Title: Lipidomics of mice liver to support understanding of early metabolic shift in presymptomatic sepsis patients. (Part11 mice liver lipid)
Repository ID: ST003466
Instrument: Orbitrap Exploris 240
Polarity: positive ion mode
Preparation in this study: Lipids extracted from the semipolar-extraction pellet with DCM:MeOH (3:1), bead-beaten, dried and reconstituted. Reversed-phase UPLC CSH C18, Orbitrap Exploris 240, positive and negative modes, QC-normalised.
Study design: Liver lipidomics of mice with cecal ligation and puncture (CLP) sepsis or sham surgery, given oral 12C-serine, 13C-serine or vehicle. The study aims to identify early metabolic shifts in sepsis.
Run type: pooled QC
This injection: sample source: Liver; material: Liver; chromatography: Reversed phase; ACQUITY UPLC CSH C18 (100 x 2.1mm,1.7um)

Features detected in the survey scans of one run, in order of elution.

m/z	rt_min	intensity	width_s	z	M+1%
276.158	0.54	4.1e5	3	2	28
221.170	0.55	8.5e5	3	-	-
291.163	0.55	6.1e5	3	2	35
241.215	0.55	5.6e5	3	2	28
441.332	0.55	4.5e5	2	1	24
235.185	0.55	3.0e5	3	2	38
768.536	0.56	7.1e5	3	-	-
362.759	0.56	5.5e5	3	2	54
256.850	0.56	4.3e5	3	-	-
302.196	0.57	1.1e6	3	1	19
346.222	0.57	9.1e5	3	-	-
265.112	0.57	4.8e5	3	-	-
432.280	0.57	4.2e5	2	-	-
476.306	0.57	4.1e5	2	-	-
520.333	0.57	3.3e5	2	-	-
564.359	0.57	2.8e5	3	-	-
300.217	0.58	3.8e6	3	-	-
230.175	0.58	2.7e6	3	-	-
272.186	0.58	2.4e6	3	-	-
239.149	0.58	6.9e5	3	-	-
283.175	0.58	5.8e5	2	-	-
344.228	0.58	4.5e5	3	-	-
240.113	0.61	2.7e6	4	-	-
227.449	0.61	2.3e6	3	-	-
441.788	0.63	4.3e6	3	2	61
217.106	0.63	1.1e6	4	-	-
444.384	0.65	1.9e6	2	-	-
254.094	0.65	9.9e5	6	-	-
375.210	0.66	2.2e6	3	-	-
583.377	0.66	1.3e6	4	2	69
219.174	0.66	7.0e5	3	-	-
344.207	0.67	2.7e6	3	-	-
292.263	0.67	4.6e5	2	-	-
442.337	0.68	9.7e5	3	-	-
252.079	0.68	8.1e5	3	-	-
571.284	0.68	5.7e5	3	-	-
371.101	0.68	3.9e5	3	-	-
713.422	0.69	4.3e6	3	1	39
357.215	0.69	1.1e6	3	-	-
348.202	0.69	6.6e5	3	-	-
